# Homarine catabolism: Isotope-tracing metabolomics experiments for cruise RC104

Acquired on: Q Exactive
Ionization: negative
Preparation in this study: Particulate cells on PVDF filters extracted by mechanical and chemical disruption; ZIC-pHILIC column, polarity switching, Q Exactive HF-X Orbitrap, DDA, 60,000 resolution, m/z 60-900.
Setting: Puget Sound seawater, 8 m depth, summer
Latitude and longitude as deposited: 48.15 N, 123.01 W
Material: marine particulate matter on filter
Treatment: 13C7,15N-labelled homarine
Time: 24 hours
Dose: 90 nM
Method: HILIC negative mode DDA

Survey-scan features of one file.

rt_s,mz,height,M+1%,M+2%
1429,135.9814,2.0e4,-,-
1430,212.0543,7.5e4,-,-
1430,184.0620,4.7e4,-,-
1430,110.0364,3.5e4,-,-
1430,119.0431,3.0e4,-,-
1430,169.0721,2.5e4,-,-
1430,134.0429,2.2e4,-,-
1430,61.0429,2.0e4,-,-
1431,148.0617,2.7e4,-,-
1433,244.0835,5.1e4,-,-
1433,139.0250,3.0e4,-,-
1433,109.0323,2.0e4,-,-
1434,146.0460,3.9e4,-,-
1434,212.2364,3.0e4,-,-
1434,144.0407,1.8e4,-,-
1435,211.9117,4.3e4,-,-
1435,131.0433,2.9e4,-,-
1435,171.0302,2.7e4,-,-
1435,109.0507,2.2e4,-,-
1435,283.6314,2.2e4,-,-
1436,119.0602,5.5e4,-,-
1436,152.0819,3.2e4,-,-
1436,242.0679,2.8e4,-,-
1436,139.0331,2.7e4,-,-
1437,157.1223,5.2e4,-,-
1437,61.0255,3.3e4,-,-
1437,152.0343,3.2e4,-,-
1437,135.0427,3.0e4,-,-
1437,119.0476,2.8e4,-,-
1438,156.0556,5.5e4,-,-
1438,147.0387,4.5e4,-,-
1438,143.0352,4.4e4,-,-
1438,216.0522,3.8e4,-,-
1438,103.0288,3.8e4,-,-
1438,234.0991,2.8e4,-,-
1438,237.0625,2.7e4,-,-
1438,123.0317,2.6e4,-,-
1438,222.0626,2.6e4,-,-
1438,109.0465,2.5e4,-,-
1439,212.0938,8.7e4,-,-
1439,106.0476,4.8e4,-,-
1439,203.0930,4.8e4,-,-
1439,167.0646,4.5e4,-,-
1439,80.0124,4.0e4,-,-
1439,153.0771,3.5e4,-,-
1439,109.9983,3.4e4,-,-
1439,204.0770,3.1e4,-,-
1439,67.0005,2.9e4,-,-
1439,260.0787,2.8e4,-,-
1439,151.0332,2.7e4,-,-
1439,64.0179,2.4e4,-,-
1440,198.0512,6.2e4,-,-
1440,61.1154,5.6e4,-,-
1440,192.0518,3.7e4,-,-
1440,241.0839,2.9e4,-,-
1440,190.0807,2.5e4,-,-
1441,115.0289,5.4e4,-,-
1441,61.0356,4.3e4,-,-
1441,82.0478,3.2e4,-,-
1442,115.0024,3.4e4,-,-
1443,63.9994,4.4e4,-,-
1443,211.0619,3.5e4,-,-
1445,117.0292,5.8e4,-,-
1445,176.0820,4.9e4,-,-
1445,165.0659,4.8e4,-,-
1445,225.0624,4.3e4,-,-
1445,145.0396,4.1e4,-,-
1445,174.9734,2.9e4,-,-
1445,170.0463,2.6e4,-,-
1445,134.0460,2.6e4,-,-
1446,200.0570,6.2e4,-,-
1446,117.0031,3.2e4,-,-
1446,230.1041,3.2e4,-,-
1446,220.0721,3.1e4,-,-
1446,97.0275,2.2e4,-,-
1447,133.0589,6.0e4,-,-
1447,211.9116,5.1e4,-,-
1447,137.0709,4.1e4,-,-
1447,237.0624,4.0e4,-,-
1447,251.0783,3.4e4,-,-
1447,98.0109,2.8e4,-,-
1447,148.0617,2.7e4,-,-
1447,278.0891,2.7e4,-,-
1447,133.0144,2.6e4,-,-
1447,201.0412,2.6e4,-,-
1448,219.0882,7.2e4,-,-
1448,117.0292,6.6e4,-,-
1448,246.0993,4.5e4,-,-
1448,222.9293,4.3e4,-,-
1448,163.0696,3.2e4,-,-
1448,150.0384,1.7e4,-,-
1449,211.2789,4.4e4,-,-
1449,212.8744,4.3e4,-,-
1450,127.0388,3.0e4,-,-
1451,84.0441,5.1e4,-,-
1451,151.0376,3.9e4,-,-
1451,106.0034,2.3e4,-,-
1451,200.0668,2.2e4,-,-
1452,99.9877,4.0e4,-,-
1452,129.0909,3.4e4,-,-
1452,239.0780,3.0e4,-,-
1452,250.0942,2.7e4,-,-
1452,101.0424,2.0e4,-,-
1453,131.0448,6.0e4,-,-
1453,145.0397,4.5e4,-,-
1453,146.0461,3.8e4,-,-
1453,174.9734,3.5e4,-,-
1453,141.0487,2.5e4,-,-
1453,172.0354,1.9e4,-,-
1454,139.0613,5.4e4,-,-
1454,162.0775,4.1e4,-,-
1454,107.0601,3.9e4,-,-
1454,225.0623,3.5e4,-,-
1454,136.9981,3.4e4,-,-
1454,214.9330,3.3e4,-,-
1454,208.0834,3.0e4,-,-
1455,228.0694,4.2e4,-,-
1455,166.0534,3.5e4,-,-
1455,105.9571,2.7e4,-,-
1455,127.9976,2.3e4,-,-
1456,143.0702,3.4e4,-,-
1456,109.0282,2.4e4,-,-
1457,280.9051,3.3e4,-,-
1457,158.0558,3.2e4,-,-
1457,123.0316,2.6e4,-,-
1458,238.9482,5.2e4,-,-
1458,124.0027,4.9e4,-,-
1458,237.0625,4.8e4,-,-
1458,145.0243,4.7e4,-,-
1458,186.0512,4.5e4,-,-
1458,211.0830,4.0e4,-,-
1458,138.9132,3.8e4,-,-
1458,94.0115,3.3e4,-,-
1460,89.9795,7.3e4,-,-
1460,191.0930,5.5e4,-,-
1460,106.0478,5.2e4,-,-
1460,179.0646,3.8e4,-,-
1460,115.0024,3.7e4,-,-
1460,73.0394,3.6e4,-,-
1460,173.0558,3.5e4,-,-
1460,185.0558,3.2e4,-,-
1460,216.0520,2.6e4,-,-
1460,121.0224,2.6e4,-,-
1461,117.0292,8.6e4,-,-
1461,131.0448,8.0e4,-,-
1461,135.0664,7.8e4,-,-
1461,183.0515,5.1e4,-,-
1461,151.0332,4.3e4,-,-
1461,119.0476,3.6e4,-,-
1461,212.0174,3.3e4,-,-
1462,129.0657,3.8e4,-,-
1462,147.0389,3.3e4,-,-
1463,111.9878,5.7e4,-,-
1463,114.0547,5.1e4,-,-
1463,204.0883,5.0e4,-,-
1463,131.9903,4.7e4,-,-
1463,105.0320,2.6e4,-,-
1463,195.0879,5.9e4,-,-
1463,143.1066,5.9e4,-,-
1463,161.0346,5.3e4,-,-
1463,235.0832,5.3e4,-,-
1463,125.0537,5.3e4,-,-
1463,111.0380,4.2e4,-,-
1463,88.9867,4.2e4,-,-
1463,112.0584,4.1e4,-,-
1463,136.0392,3.9e4,-,-
1463,83.0285,3.9e4,-,-
1463,151.0695,3.6e4,-,-
1463,226.0729,3.2e4,-,-
1463,135.0426,3.2e4,-,-
1463,94.0366,3.1e4,-,-
1463,110.0711,3.0e4,-,-
1463,95.0318,2.9e4,-,-
1463,279.0733,2.8e4,-,-
1464,99.0074,8.4e4,-,-
1464,184.0719,7.3e4,-,-
1464,129.0545,6.1e4,-,-
1464,61.9881,5.3e4,-,-
1464,156.0291,5.2e4,-,-
1464,248.0786,5.0e4,-,-
1464,93.0193,4.7e4,-,-
1464,122.0711,4.5e4,-,-
1464,115.0217,4.4e4,-,-
1464,260.0787,4.0e4,-,-
1464,182.0272,3.9e4,-,-
1464,144.0403,3.8e4,-,-
1464,194.0676,3.7e4,-,-
1464,145.0145,3.2e4,-,-
1464,169.0357,3.0e4,-,-
1464,68.0164,2.9e4,-,-
1465,147.0553,7.0e4,-,-
1465,131.0447,6.6e4,-,-
1465,197.0673,5.8e4,-,-
1465,124.0266,4.5e4,-,-
1465,85.9983,4.3e4,-,-
1465,181.0359,4.0e4,-,-
1465,83.0189,3.2e4,-,-
1466,164.0648,5.8e4,-,-
1466,113.0231,4.6e4,-,-
1466,146.0542,4.5e4,-,-
